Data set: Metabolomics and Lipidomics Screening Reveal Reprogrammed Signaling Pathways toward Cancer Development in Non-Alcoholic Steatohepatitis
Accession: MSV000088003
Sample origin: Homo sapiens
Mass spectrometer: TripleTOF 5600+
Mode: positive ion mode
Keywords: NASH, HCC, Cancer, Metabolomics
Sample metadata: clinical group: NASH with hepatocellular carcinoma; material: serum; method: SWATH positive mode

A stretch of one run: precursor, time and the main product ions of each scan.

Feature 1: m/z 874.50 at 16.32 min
| m/z | rel. int. |
|---|---|
| 343.0777 | 40 |
| 445.2356 | 39 |
| 532.2775 | 62 |
| 853.1581 | 38 |
| 854.3937 | 38 |
| 856.5455 | 36 |
| 857.3439 | 54 |
| 857.3974 | 100 |
| 858.3979 | 48 |
| 859.5318 | 46 |
| 860.4585 | 46 |
| 860.5767 | 52 |
| 861.4277 | 37 |
| 861.5344 | 42 |
| 861.6094 | 38 |
| 862.5216 | 50 |
| 863.3945 | 61 |
| 864.4337 | 39 |
| 869.3969 | 56 |
| 869.4550 | 58 |
| 869.9824 | 35 |
| 871.4800 | 48 |

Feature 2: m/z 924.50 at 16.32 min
| m/z | rel. int. |
|---|---|
| 516.3051 | 74 |
| 532.2720 | 100 |
| 556.2796 | 92 |
| 631.2739 | 45 |
| 758.3784 | 70 |
| 901.5427 | 49 |
| 902.0385 | 44 |
| 902.6581 | 63 |
| 903.4216 | 47 |
| 904.3873 | 64 |
| 909.9668 | 91 |
| 910.3655 | 59 |
| 911.3419 | 49 |
| 912.3725 | 64 |
| 913.4884 | 93 |
| 916.4670 | 52 |
| 917.3183 | 64 |
| 917.5665 | 45 |
| 918.4412 | 45 |
| 921.5366 | 77 |
| 921.9898 | 69 |
| 922.4400 | 84 |

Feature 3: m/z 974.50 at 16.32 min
| m/z | rel. int. |
|---|---|
| 343.0715 | 29 |
| 416.2159 | 36 |
| 516.3088 | 43 |
| 532.2764 | 100 |
| 533.2789 | 49 |
| 951.4669 | 78 |
| 952.6260 | 35 |
| 954.3622 | 28 |
| 956.5510 | 35 |
| 958.7573 | 32 |
| 961.7994 | 32 |
| 963.3329 | 29 |
| 965.6298 | 29 |
| 966.4318 | 34 |
| 966.5450 | 35 |
| 967.3347 | 54 |
| 967.4913 | 32 |
| 969.4359 | 30 |
| 969.5912 | 34 |
| 971.3470 | 48 |
| 972.3658 | 32 |
| 972.5332 | 29 |

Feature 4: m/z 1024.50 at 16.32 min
| m/z | rel. int. |
|---|---|
| 416.2181 | 44 |
| 516.3171 | 28 |
| 532.2852 | 100 |
| 702.3276 | 28 |
| 1003.6954 | 33 |
| 1005.1321 | 55 |
| 1006.5546 | 36 |
| 1007.0493 | 24 |
| 1007.4561 | 24 |
| 1008.0938 | 30 |
| 1009.4865 | 30 |
| 1009.9779 | 25 |
| 1010.5593 | 55 |
| 1012.2729 | 42 |
| 1012.6739 | 42 |
| 1013.4277 | 27 |
| 1013.5228 | 40 |
| 1014.0412 | 24 |
| 1015.0333 | 33 |
| 1018.4962 | 28 |
| 1022.4827 | 25 |
| 1022.6497 | 29 |

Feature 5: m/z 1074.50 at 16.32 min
| m/z | rel. int. |
|---|---|
| 343.0755 | 35 |
| 532.2750 | 100 |
| 533.2863 | 36 |
| 1045.6077 | 77 |
| 1051.0580 | 51 |
| 1052.8888 | 37 |
| 1054.5599 | 49 |
| 1056.5004 | 45 |
| 1057.6381 | 49 |
| 1058.6260 | 37 |
| 1059.5195 | 70 |
| 1060.7067 | 37 |
| 1062.5996 | 39 |
| 1063.1798 | 41 |
| 1063.5851 | 37 |
| 1064.3809 | 45 |
| 1064.5382 | 39 |
| 1066.1993 | 60 |
| 1068.4418 | 50 |
| 1068.5229 | 43 |
| 1071.6829 | 43 |
| 1072.5975 | 43 |

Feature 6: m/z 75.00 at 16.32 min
| m/z | rel. int. |
|---|---|
| 53.0024 | 12 |
| 53.0392 | 9 |
| 55.0554 | 4 |
| 56.0545 | 3 |
| 57.0350 | 1 |
| 58.0668 | 4 |
| 59.0503 | 100 |
| 60.0554 | 4 |
| 60.0803 | 5 |
| 61.0388 | 12 |
| 63.9979 | 1 |
| 65.0365 | 5 |
| 68.0515 | 2 |
| 69.0433 | 22 |
| 70.0646 | 2 |
| 72.0442 | 6 |
| 72.0814 | 2 |

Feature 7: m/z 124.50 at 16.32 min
| m/z | rel. int. |
|---|---|
| 58.0652 | 40 |
| 59.0500 | 20 |
| 59.0738 | 12 |
| 61.0392 | 5 |
| 65.0389 | 9 |
| 72.0807 | 13 |
| 73.0652 | 17 |
| 77.0411 | 5 |
| 79.0555 | 6 |
| 93.0574 | 5 |
| 103.0525 | 5 |
| 106.0621 | 7 |
| 107.0657 | 8 |
| 108.0790 | 5 |
| 109.0746 | 5 |
| 114.0909 | 9 |
| 117.0641 | 7 |
| 118.0869 | 100 |
| 119.0914 | 12 |
| 120.0864 | 6 |
| 121.0299 | 13 |
| 122.0969 | 10 |

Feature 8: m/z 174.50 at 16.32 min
| m/z | rel. int. |
|---|---|
| 79.0557 | 18 |
| 91.0538 | 25 |
| 95.0491 | 25 |
| 105.0698 | 48 |
| 107.0498 | 27 |
| 107.0816 | 23 |
| 111.0837 | 18 |
| 121.0290 | 23 |
| 130.0659 | 17 |
| 133.0689 | 27 |
| 135.0450 | 100 |
| 135.1033 | 25 |
| 137.1035 | 22 |
| 149.0235 | 86 |
| 158.1544 | 73 |
| 160.0956 | 18 |
| 161.0980 | 18 |
| 162.1154 | 20 |
| 163.0364 | 18 |
| 163.1247 | 20 |
| 168.0910 | 18 |
| 171.0973 | 25 |

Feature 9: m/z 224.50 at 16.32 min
| m/z | rel. int. |
|---|---|
| 93.0696 | 41 |
| 131.0883 | 17 |
| 145.1044 | 25 |
| 149.0248 | 100 |
| 158.0283 | 18 |
| 159.0667 | 26 |
| 165.0569 | 46 |
| 173.0820 | 23 |
| 175.1448 | 23 |
| 177.1266 | 23 |
| 203.0644 | 23 |
| 203.1455 | 19 |
| 204.1409 | 23 |
| 205.1610 | 99 |
| 206.1678 | 18 |
| 209.1505 | 22 |
| 214.0875 | 23 |
| 214.2523 | 19 |
| 217.1109 | 25 |
| 219.1733 | 37 |
| 220.1850 | 50 |
| 222.1132 | 20 |

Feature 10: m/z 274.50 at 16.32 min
| m/z | rel. int. |
|---|---|
| 57.0681 | 4 |
| 81.0684 | 2 |
| 109.0987 | 2 |
| 121.0273 | 3 |
| 148.0814 | 2 |
| 149.0228 | 100 |
| 150.0255 | 14 |
| 151.0326 | 2 |
| 161.0985 | 2 |
| 171.1106 | 2 |
| 201.0477 | 3 |
| 205.0873 | 6 |
| 225.1796 | 2 |
| 251.2012 | 4 |
| 253.1741 | 2 |
| 256.2984 | 10 |
| 257.3061 | 3 |
| 261.1469 | 2 |
| 265.1766 | 3 |
| 266.2169 | 2 |
| 267.2448 | 2 |
| 270.2766 | 2 |

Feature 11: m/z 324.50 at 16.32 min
| m/z | rel. int. |
|---|---|
| 112.8958 | 39 |
| 135.1154 | 37 |
| 181.1111 | 37 |
| 197.9285 | 38 |
| 269.2102 | 36 |
| 273.1864 | 36 |
| 277.8928 | 56 |
| 279.2352 | 50 |
| 279.8934 | 58 |
| 283.1742 | 42 |
| 291.1990 | 58 |
| 293.2109 | 37 |
| 301.1367 | 51 |
| 302.3047 | 49 |
| 303.1700 | 36 |
| 307.1793 | 39 |
| 307.2542 | 50 |
| 309.2106 | 39 |
| 312.3282 | 100 |
| 314.3357 | 64 |
| 317.1180 | 56 |
| 321.1327 | 50 |

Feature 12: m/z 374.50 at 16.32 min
| m/z | rel. int. |
|---|---|
| 85.0261 | 30 |
| 133.0899 | 19 |
| 135.1161 | 21 |
| 149.0226 | 75 |
| 151.0949 | 20 |
| 191.1787 | 19 |
| 193.0946 | 27 |
| 257.0706 | 96 |
| 258.0742 | 19 |
| 335.2672 | 19 |
| 339.2355 | 24 |
| 351.1862 | 41 |
| 353.2019 | 83 |
| 355.2030 | 44 |
| 357.2804 | 19 |
| 358.3063 | 19 |
| 359.1536 | 31 |
| 367.1917 | 26 |
| 370.2926 | 29 |
| 371.1593 | 30 |
| 371.2714 | 100 |
| 372.3032 | 58 |

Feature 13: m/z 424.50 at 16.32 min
| m/z | rel. int. |
|---|---|
| 119.0861 | 54 |
| 149.0234 | 75 |
| 257.0765 | 53 |
| 273.0702 | 64 |
| 343.0766 | 72 |
| 355.2704 | 50 |
| 369.2691 | 54 |
| 389.2590 | 71 |
| 391.2963 | 57 |
| 397.3013 | 59 |
| 401.2869 | 81 |
| 403.2355 | 67 |
| 404.2421 | 70 |
| 405.2795 | 53 |
| 407.2812 | 89 |
| 410.3283 | 53 |
| 415.1306 | 100 |
| 416.3246 | 52 |
| 417.2103 | 54 |
| 419.3158 | 63 |
| 420.3348 | 50 |
| 422.2749 | 63 |

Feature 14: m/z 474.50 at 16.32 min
| m/z | rel. int. |
|---|---|
| 104.1053 | 20 |
| 184.0717 | 100 |
| 185.0741 | 12 |
| 221.0821 | 6 |
| 257.2237 | 8 |
| 299.1383 | 8 |
| 341.0178 | 14 |
| 415.3104 | 6 |
| 429.0848 | 8 |
| 445.1168 | 13 |
| 446.1195 | 6 |
| 453.1662 | 8 |
| 453.2601 | 9 |
| 459.2765 | 5 |
| 463.2388 | 12 |
| 464.2831 | 18 |
| 465.1245 | 8 |
| 465.2679 | 7 |
| 465.3134 | 7 |
| 466.2957 | 9 |
| 467.3066 | 6 |
| 470.3452 | 11 |

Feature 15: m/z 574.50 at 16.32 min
| m/z | rel. int. |
|---|---|
| 337.2749 | 77 |
| 441.0994 | 24 |
| 464.2803 | 100 |
| 465.2839 | 36 |
| 482.2986 | 35 |
| 551.3120 | 22 |
| 553.2821 | 38 |
| 555.2871 | 52 |
| 556.2886 | 25 |
| 557.2969 | 29 |
| 558.3192 | 19 |
| 559.1984 | 90 |
| 559.3071 | 20 |
| 560.2029 | 54 |
| 561.2135 | 19 |
| 561.3250 | 72 |
| 562.3196 | 34 |
| 563.3288 | 38 |
| 566.3856 | 31 |
| 567.2879 | 36 |
| 569.2952 | 25 |
| 570.2978 | 19 |

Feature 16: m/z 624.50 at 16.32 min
| m/z | rel. int. |
|---|---|
| 337.2709 | 26 |
| 343.0743 | 23 |
| 355.0668 | 70 |
| 356.0678 | 27 |
| 361.2680 | 22 |
| 571.3842 | 22 |
| 579.2997 | 29 |
| 601.3320 | 30 |
| 603.3094 | 41 |
| 604.3226 | 35 |
| 605.3405 | 23 |
| 606.3494 | 28 |
| 610.1773 | 100 |
| 611.1838 | 80 |
| 612.1739 | 37 |
| 613.1884 | 24 |
| 613.3239 | 24 |
| 615.3451 | 32 |
| 616.1699 | 93 |
| 617.1722 | 39 |
| 617.3619 | 46 |
| 619.2910 | 22 |

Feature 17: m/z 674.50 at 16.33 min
| m/z | rel. int. |
|---|---|
| 329.1451 | 38 |
| 343.0660 | 31 |
| 429.0904 | 26 |
| 465.2988 | 29 |
| 589.3634 | 23 |
| 653.2244 | 29 |
| 654.3510 | 26 |
| 655.2511 | 28 |
| 656.4138 | 23 |
| 657.3362 | 42 |
| 659.2702 | 28 |
| 660.2740 | 29 |
| 660.4451 | 26 |
| 661.2609 | 100 |
| 661.3688 | 43 |
| 662.2534 | 40 |
| 665.3163 | 31 |
| 667.3455 | 27 |
| 669.3524 | 26 |
| 670.1993 | 23 |
| 671.3019 | 37 |
| 674.4991 | 23 |

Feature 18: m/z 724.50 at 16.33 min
| m/z | rel. int. |
|---|---|
| 184.0723 | 17 |
| 499.3593 | 16 |
| 511.3652 | 19 |
| 513.1238 | 22 |
| 701.2429 | 40 |
| 701.3655 | 26 |
| 701.5485 | 16 |
| 705.4177 | 29 |
| 707.4228 | 17 |
| 708.4175 | 25 |
| 709.4168 | 36 |
| 710.4304 | 50 |
| 711.3628 | 16 |
| 711.4321 | 25 |
| 712.4417 | 16 |
| 713.3688 | 18 |
| 715.3372 | 17 |
| 717.2181 | 100 |
| 718.2220 | 38 |
| 719.2245 | 31 |
| 719.3879 | 17 |
| 722.4368 | 29 |

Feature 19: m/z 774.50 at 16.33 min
| m/z | rel. int. |
|---|---|
| 184.0727 | 95 |
| 752.4835 | 33 |
| 754.4148 | 26 |
| 754.4856 | 32 |
| 755.3492 | 26 |
| 757.3796 | 60 |
| 758.2196 | 49 |
| 758.3627 | 27 |
| 758.5751 | 100 |
| 759.2297 | 32 |
| 759.3843 | 35 |
| 759.5677 | 51 |
| 760.2213 | 26 |
| 760.5798 | 26 |
| 762.4568 | 36 |
| 762.5277 | 30 |
| 763.3599 | 43 |
| 769.3758 | 38 |
| 769.4828 | 26 |
| 770.3585 | 27 |
| 771.3904 | 48 |
| 772.4108 | 32 |

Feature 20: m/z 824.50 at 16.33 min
| m/z | rel. int. |
|---|---|
| 343.0784 | 28 |
| 516.3052 | 30 |
| 523.2878 | 39 |
| 532.2805 | 100 |
| 533.2924 | 51 |
| 534.2759 | 31 |
| 761.4092 | 53 |
| 801.3799 | 30 |
| 803.4382 | 54 |
| 804.4959 | 58 |
| 805.4333 | 42 |
| 806.4326 | 71 |
| 806.5745 | 87 |
| 812.5447 | 37 |
| 814.3264 | 30 |
| 814.4546 | 44 |
| 816.5845 | 41 |
| 818.4037 | 61 |
| 820.4390 | 73 |
| 820.5204 | 52 |
| 821.4098 | 41 |
| 822.4373 | 54 |

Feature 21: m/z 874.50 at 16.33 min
| m/z | rel. int. |
|---|---|
| 532.2807 | 100 |
| 577.5317 | 41 |
| 852.6541 | 46 |
| 853.5070 | 54 |
| 853.7747 | 52 |
| 855.2817 | 63 |
| 856.5662 | 61 |
| 857.3925 | 96 |
| 857.4856 | 40 |
| 858.3956 | 61 |
| 859.2648 | 46 |
| 859.3887 | 44 |
| 860.4911 | 40 |
| 860.6047 | 42 |
| 860.7378 | 40 |
| 861.5191 | 44 |
| 863.3528 | 53 |
| 865.3365 | 46 |
| 869.6201 | 42 |
| 870.2844 | 42 |
| 871.2825 | 42 |
| 871.5317 | 46 |

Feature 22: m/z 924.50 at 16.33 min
| m/z | rel. int. |
|---|---|
| 343.0753 | 45 |
| 532.2781 | 100 |
| 696.3641 | 44 |
| 901.3840 | 52 |
| 901.5081 | 43 |
| 906.2621 | 54 |
| 907.3011 | 80 |
| 907.4227 | 74 |
| 908.8198 | 54 |
| 909.1945 | 43 |
| 910.5150 | 65 |
| 910.7742 | 74 |
| 911.4128 | 85 |
| 912.4558 | 46 |
| 913.5251 | 61 |
| 915.5628 | 46 |
| 916.5491 | 44 |
| 917.3630 | 52 |
| 917.4691 | 46 |
| 918.0085 | 59 |
| 918.3632 | 72 |
| 922.5816 | 48 |

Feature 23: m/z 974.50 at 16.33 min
| m/z | rel. int. |
|---|---|
| 516.3099 | 47 |
| 532.2847 | 100 |
| 951.4435 | 46 |
| 952.3322 | 38 |
| 952.4594 | 37 |
| 954.1354 | 35 |
| 954.4967 | 40 |
| 954.5729 | 37 |
| 956.5139 | 46 |
| 957.4335 | 35 |
| 960.3300 | 35 |
| 963.5381 | 39 |
| 963.8492 | 39 |
| 964.5203 | 35 |
| 965.3967 | 41 |
| 965.5404 | 55 |
| 965.9691 | 35 |
| 966.3290 | 39 |
| 967.2524 | 49 |
| 967.5054 | 46 |
| 969.0720 | 50 |
| 971.4120 | 39 |

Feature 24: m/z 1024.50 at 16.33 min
| m/z | rel. int. |
|---|---|
| 343.0752 | 43 |
| 416.2156 | 67 |
| 454.1773 | 35 |
| 523.2620 | 34 |
| 532.2838 | 100 |
| 533.2908 | 34 |
| 1002.5330 | 40 |
| 1003.8654 | 46 |
| 1004.5553 | 39 |
| 1005.2372 | 40 |
| 1005.5812 | 35 |
| 1008.6263 | 42 |
| 1010.7195 | 39 |
| 1011.1182 | 37 |
| 1011.5284 | 55 |
| 1012.0575 | 50 |
| 1013.5925 | 35 |
| 1014.6613 | 33 |
| 1015.3536 | 56 |
| 1017.5971 | 40 |
| 1019.3513 | 33 |
| 1022.4462 | 52 |

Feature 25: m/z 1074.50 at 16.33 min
| m/z | rel. int. |
|---|---|
| 416.2079 | 52 |
| 516.3080 | 34 |
| 532.2799 | 100 |
| 1049.6072 | 36 |
| 1051.1810 | 37 |
| 1051.7357 | 46 |
| 1053.4785 | 36 |
| 1054.4600 | 40 |
| 1055.5221 | 42 |
| 1058.5157 | 49 |
| 1059.2970 | 79 |
| 1059.6490 | 40 |
| 1060.5935 | 46 |
| 1061.4951 | 36 |
| 1068.4772 | 49 |
| 1068.9435 | 55 |
| 1069.3607 | 65 |
| 1069.4561 | 49 |
| 1070.5602 | 98 |
| 1071.1285 | 49 |
| 1071.5085 | 43 |
| 1072.5896 | 37 |

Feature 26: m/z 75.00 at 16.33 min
| m/z | rel. int. |
|---|---|
| 50.0148 | 2 |
| 51.0210 | 2 |
| 53.0034 | 10 |
| 53.0386 | 9 |
| 54.0370 | 3 |
| 55.0539 | 8 |
| 56.0507 | 3 |
| 58.0662 | 2 |
| 59.0502 | 100 |
| 60.0536 | 7 |
| 60.0840 | 3 |
| 61.0356 | 22 |
| 65.0403 | 6 |
| 69.0445 | 24 |
| 70.0662 | 11 |
| 72.0461 | 6 |
| 72.0816 | 5 |

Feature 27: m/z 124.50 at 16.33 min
| m/z | rel. int. |
|---|---|
| 57.0315 | 7 |
| 58.0644 | 61 |
| 59.0489 | 28 |
| 59.0724 | 16 |
| 65.0380 | 10 |
| 70.0637 | 5 |
| 72.0808 | 11 |
| 73.0630 | 10 |
| 77.0379 | 8 |
| 80.0477 | 6 |
| 93.0610 | 9 |
| 100.0777 | 6 |
| 108.0767 | 4 |
| 109.0111 | 8 |
| 110.0600 | 4 |
| 113.1248 | 5 |
| 114.0905 | 5 |
| 118.0849 | 100 |
| 119.0916 | 7 |
| 120.0716 | 6 |
| 121.0284 | 12 |
| 122.0937 | 13 |

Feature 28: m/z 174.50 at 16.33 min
| m/z | rel. int. |
|---|---|
| 77.0383 | 21 |
| 79.0541 | 15 |
| 89.0602 | 20 |
| 95.0464 | 20 |
| 102.0911 | 15 |
| 105.0671 | 17 |
| 107.0830 | 15 |
| 117.0632 | 22 |
| 118.0807 | 15 |
| 121.0291 | 26 |
| 128.0589 | 17 |
| 130.0607 | 16 |
| 133.0661 | 25 |
| 135.0434 | 44 |
| 135.1093 | 32 |
| 149.0220 | 57 |
| 149.0596 | 16 |
| 158.1514 | 100 |
| 162.1118 | 37 |
| 163.0382 | 31 |
| 167.0697 | 33 |
| 170.0923 | 22 |

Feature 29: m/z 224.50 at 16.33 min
| m/z | rel. int. |
|---|---|
| 57.0700 | 18 |
| 73.0650 | 19 |
| 93.0706 | 35 |
| 95.0852 | 23 |
| 109.1026 | 24 |
| 119.0837 | 26 |
| 121.0651 | 23 |
| 129.0670 | 20 |
| 145.1027 | 19 |
| 149.0230 | 100 |
| 159.0629 | 50 |
| 165.0545 | 34 |
| 173.0812 | 18 |
| 203.1410 | 24 |
| 205.1572 | 93 |
| 206.1615 | 19 |
| 215.1489 | 22 |
| 217.1074 | 49 |
| 219.0629 | 25 |
| 219.1756 | 24 |
| 220.1835 | 44 |
| 222.1159 | 37 |

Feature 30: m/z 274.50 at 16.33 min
| m/z | rel. int. |
|---|---|
| 57.0707 | 3 |
| 81.0699 | 2 |
| 95.0850 | 2 |
| 121.0294 | 2 |
| 133.0971 | 3 |
| 135.1159 | 2 |
| 149.0233 | 100 |
| 149.1316 | 2 |
| 150.0258 | 11 |
| 201.0460 | 4 |
| 205.0851 | 8 |
| 219.1776 | 2 |
| 221.1367 | 3 |
| 239.1428 | 2 |
| 251.1643 | 3 |
| 253.1828 | 3 |
| 254.2470 | 2 |
| 256.3000 | 13 |
| 259.1786 | 2 |
| 265.1754 | 3 |
| 266.1812 | 2 |
| 270.2719 | 2 |
